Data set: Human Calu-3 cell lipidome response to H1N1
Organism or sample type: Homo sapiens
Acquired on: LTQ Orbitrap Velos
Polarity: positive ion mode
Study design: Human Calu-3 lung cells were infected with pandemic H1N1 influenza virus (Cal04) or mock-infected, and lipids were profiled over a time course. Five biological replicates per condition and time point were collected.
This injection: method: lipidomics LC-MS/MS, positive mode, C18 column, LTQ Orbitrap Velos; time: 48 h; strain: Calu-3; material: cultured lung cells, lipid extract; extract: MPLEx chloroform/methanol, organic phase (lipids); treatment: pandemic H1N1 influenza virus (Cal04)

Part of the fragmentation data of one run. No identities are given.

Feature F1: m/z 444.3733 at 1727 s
310.3636 <2>, 311.2504 <100>, 312.1081 <3>, 325.3152 <16>, 360.8895 <2>, 368.0168 <2>, 370.2036 <2>, 384.2859 <5>, 385.1894 <3>, 388.1437 <2>, 399.3653 <2>, 402.3874 <2>, 426.3839 <8>, 427.2864 <6>

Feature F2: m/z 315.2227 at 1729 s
117.0526 <100>, 121.1356 <12>, 137.0306 <10>, 187.0702 <74>, 193.1029 <36>, 229.8889 <14>, 241.2924 <10>, 251.1588 <10>, 255.0611 <29>, 257.1504 <18>, 259.1021 <12>, 269.2162 <40>, 283.2547 <10>, 297.2368 <55>

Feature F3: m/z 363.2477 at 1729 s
95.0842 <5>, 109.0999 <5>, 119.0844 <5>, 138.9982 <22>, 149.0211 <100>, 231.9173 <7>, 251.0429 <4>, 251.1214 <66>, 252.2639 <4>, 271.9600 <14>, 307.1104 <5>, 322.8478 <44>, 332.8439 <9>, 345.2104 <5>

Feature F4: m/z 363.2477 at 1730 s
148.9807 <34>, 247.0446 <100>, 251.1716 <2>, 251.9652 <2>, 261.2000 <2>, 265.0723 <9>, 302.8959 <3>, 307.1757 <2>, 317.2138 <2>, 319.2717 <4>, 320.0797 <2>, 327.2649 <3>, 345.2795 <11>, 346.1670 <3>

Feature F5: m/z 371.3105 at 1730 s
116.9663 <30>, 118.9818 <2>, 149.0424 <11>, 151.0392 <5>, 159.0125 <3>, 167.0527 <2>, 192.8944 <2>, 195.0328 <100>, 268.9455 <8>, 283.0439 <4>, 301.0544 <5>, 310.9917 <5>, 329.0020 <3>, 353.0386 <2>

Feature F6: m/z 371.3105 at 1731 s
128.9889 <11>, 146.9855 <13>, 148.9483 <4>, 194.9739 <8>, 241.0542 <15>, 259.0980 <46>, 268.2260 <4>, 280.9837 <7>, 282.0220 <6>, 282.9933 <36>, 328.9682 <33>, 353.2401 <100>, 354.2311 <5>, 355.0177 <16>

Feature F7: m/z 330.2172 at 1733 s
130.0870 <8>, 169.1580 <7>, 184.0489 <7>, 251.0627 <7>, 252.1548 <14>, 256.2840 <14>, 267.1015 <8>, 270.2866 <78>, 272.1544 <12>, 294.1920 <12>, 301.3319 <6>, 302.9050 <8>, 312.2537 <100>, 313.2150 <34>

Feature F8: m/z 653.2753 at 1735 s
329.0595 <3>, 369.1714 <16>, 385.1321 <3>, 447.1786 <5>, 541.1694 <10>, 597.2260 <100>, 597.9569 <3>

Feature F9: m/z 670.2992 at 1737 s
184.0373 <4>, 355.1944 <8>, 369.2444 <5>, 370.2609 <3>, 557.8844 <5>, 582.1926 <4>, 585.3093 <7>, 612.3477 <6>, 613.3900 <13>, 614.2710 <54>, 626.4742 <5>, 635.3967 <3>, 652.5828 <22>, 653.4481 <100>

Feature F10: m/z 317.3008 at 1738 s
75.0925 <28>, 93.0518 <97>, 107.0975 <5>, 127.1346 <5>, 141.1452 <4>, 155.1903 <3>, 209.1680 <3>, 225.2054 <8>, 233.2115 <4>, 255.3192 <5>, 285.0984 <3>, 299.2180 <100>, 300.1055 <3>, 308.7668 <3>

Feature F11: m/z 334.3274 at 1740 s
95.0844 <16>, 107.0840 <6>, 109.0996 <22>, 121.0995 <6>, 123.1150 <15>, 135.1153 <9>, 137.1306 <13>, 147.1146 <6>, 151.1454 <6>, 164.9186 <6>, 199.9972 <5>, 238.2133 <6>, 299.2686 <14>, 317.2794 <100>

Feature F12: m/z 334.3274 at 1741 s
123.0454 <4>, 189.1954 <4>, 210.2062 <9>, 212.2168 <4>, 215.2075 <5>, 219.1199 <6>, 238.1893 <13>, 240.2256 <4>, 250.1848 <4>, 264.1608 <12>, 278.2959 <9>, 299.2574 <27>, 316.2568 <19>, 317.2856 <100>

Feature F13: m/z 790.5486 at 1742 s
184.0999 <10>, 397.1827 <5>, 591.3730 <14>, 604.5140 <3>, 605.7026 <100>, 649.5552 <5>, 700.4601 <4>, 730.3954 <3>, 731.6023 <5>, 732.4673 <7>, 759.1265 <5>, 772.6869 <37>, 773.6724 <7>, 781.1992 <4>

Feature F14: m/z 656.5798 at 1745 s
105.0321 <9>, 117.0682 <28>, 193.0984 <10>, 223.1074 <14>, 283.2594 <13>, 299.2168 <17>, 331.0854 <14>, 332.0916 <9>, 358.2815 <9>, 411.0583 <20>, 543.1470 <26>, 544.1489 <78>, 599.2139 <18>, 600.2136 <100>

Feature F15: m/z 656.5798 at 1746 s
283.2350 <4>, 364.2203 <3>, 370.1083 <6>, 371.1219 <7>, 372.2426 <7>, 450.0594 <4>, 543.2013 <7>, 544.2457 <6>, 598.4210 <6>, 599.2993 <17>, 600.2420 <100>, 601.3019 <4>, 638.4117 <17>, 639.4771 <17>

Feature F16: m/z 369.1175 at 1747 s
146.9725 <11>, 149.0558 <3>, 180.9437 <8>, 206.9229 <3>, 259.2509 <3>, 281.0774 <100>, 281.7871 <2>, 309.2136 <6>, 313.2448 <5>, 325.0489 <2>, 327.0551 <12>, 337.2243 <3>, 351.1360 <20>, 352.0998 <6>

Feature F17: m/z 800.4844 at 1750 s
184.0387 <100>, 329.3203 <39>, 482.4642 <36>, 484.4472 <32>, 560.3936 <46>, 593.6880 <45>, 659.5104 <61>, 715.4471 <79>, 756.2958 <44>, 763.8881 <48>, 768.5309 <42>, 773.4227 <43>, 782.5596 <73>, 783.6078 <45>

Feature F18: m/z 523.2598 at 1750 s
97.0999 <8>, 108.0429 <9>, 207.9821 <8>, 208.9805 <77>, 223.9745 <11>, 224.9753 <95>, 249.9899 <12>, 250.9906 <100>, 269.0009 <21>, 278.9849 <15>, 281.0009 <64>, 299.0114 <15>, 449.2227 <12>, 523.2579 <68>

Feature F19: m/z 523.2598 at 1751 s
193.0306 <7>, 195.0462 <31>, 207.0821 <6>, 221.0752 <23>, 281.0889 <4>, 309.2497 <6>, 325.1267 <33>, 401.2153 <100>, 427.3089 <7>, 449.3055 <16>, 463.2940 <9>, 465.3391 <6>, 505.2201 <54>, 506.1285 <9>

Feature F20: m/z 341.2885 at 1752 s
123.1083 <2>, 175.0919 <2>, 209.0622 <4>, 211.2016 <2>, 267.3285 <6>, 281.2090 <7>, 282.2541 <2>, 296.9828 <2>, 299.1732 <3>, 305.1898 <3>, 309.3387 <3>, 323.2634 <28>, 324.2547 <5>, 341.2890 <100>

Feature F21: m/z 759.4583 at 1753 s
184.0351 <15>, 217.0867 <9>, 219.0951 <16>, 280.9412 <11>, 468.1519 <20>, 503.1519 <7>, 504.1106 <8>, 524.2025 <100>, 605.4513 <10>, 630.1689 <63>, 675.2949 <6>, 686.2369 <18>, 741.4575 <20>, 742.4717 <12>

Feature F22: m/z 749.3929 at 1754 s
97.0746 <32>, 98.9825 <2>, 104.1045 <1>, 124.9359 <1>, 124.9979 <5>, 184.0703 <100>, 185.0739 <12>, 186.0744 <3>, 463.2096 <2>, 464.2156 <3>

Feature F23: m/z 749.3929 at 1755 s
184.0620 <100>, 185.1419 <17>, 225.0584 <12>, 369.2704 <8>, 433.2974 <9>, 563.6290 <26>, 564.6001 <40>, 651.7513 <10>, 686.4076 <10>, 689.2690 <13>, 713.4167 <23>, 730.7804 <23>, 731.7109 <43>, 732.5647 <19>

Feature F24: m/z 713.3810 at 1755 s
135.0785 <10>, 184.0725 <4>, 188.9637 <5>, 191.1398 <100>, 212.9990 <5>, 214.9953 <5>, 227.0143 <4>, 321.1799 <9>, 323.1959 <9>, 370.1802 <4>, 371.1841 <4>, 377.2412 <8>, 551.2897 <17>, 696.3791 <4>

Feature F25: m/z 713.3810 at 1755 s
321.2341 <8>, 377.3110 <18>, 422.2441 <7>, 551.3021 <31>, 584.2507 <14>, 628.3333 <7>, 640.3446 <26>, 653.2151 <11>, 654.2560 <10>, 655.3486 <33>, 695.4047 <11>, 696.4048 <100>, 710.4396 <7>, 711.6339 <17>

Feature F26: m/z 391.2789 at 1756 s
91.0530 <8>, 92.0566 <6>, 149.0210 <100>, 167.0315 <11>, 233.2741 <2>, 297.3297 <12>, 298.3338 <18>, 352.4166 <2>

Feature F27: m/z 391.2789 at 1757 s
113.0425 <30>, 148.9605 <89>, 166.9743 <18>, 195.1305 <2>, 247.0678 <2>, 250.9611 <5>, 261.1465 <25>, 279.0672 <100>, 285.3160 <1>, 298.3119 <3>, 333.2542 <3>, 355.3472 <2>, 373.2322 <11>, 374.2217 <3>

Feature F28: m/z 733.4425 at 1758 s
184.0005 <28>, 185.0195 <3>, 417.2754 <3>, 418.3132 <2>, 604.3223 <3>, 635.7877 <2>, 648.4138 <2>, 651.4745 <2>, 660.3628 <8>, 677.4390 <3>, 688.8352 <3>, 698.4642 <27>, 714.9282 <2>, 716.3938 <100>

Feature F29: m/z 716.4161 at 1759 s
133.0841 <7>, 135.0785 <14>, 149.0939 <4>, 151.0730 <33>, 163.1090 <4>, 177.1096 <3>, 184.0703 <100>, 189.1239 <5>, 191.1398 <82>, 192.1432 <5>, 207.1344 <34>, 401.2045 <5>, 509.0879 <4>, 511.0870 <4>

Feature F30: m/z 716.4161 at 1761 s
184.0252 <8>, 191.0694 <10>, 207.0399 <61>, 285.2259 <10>, 410.1600 <100>, 508.2657 <10>, 510.2379 <6>, 547.5756 <9>, 548.2936 <42>, 604.3240 <17>, 656.4387 <8>, 660.2686 <47>, 698.4036 <8>, 699.4901 <23>
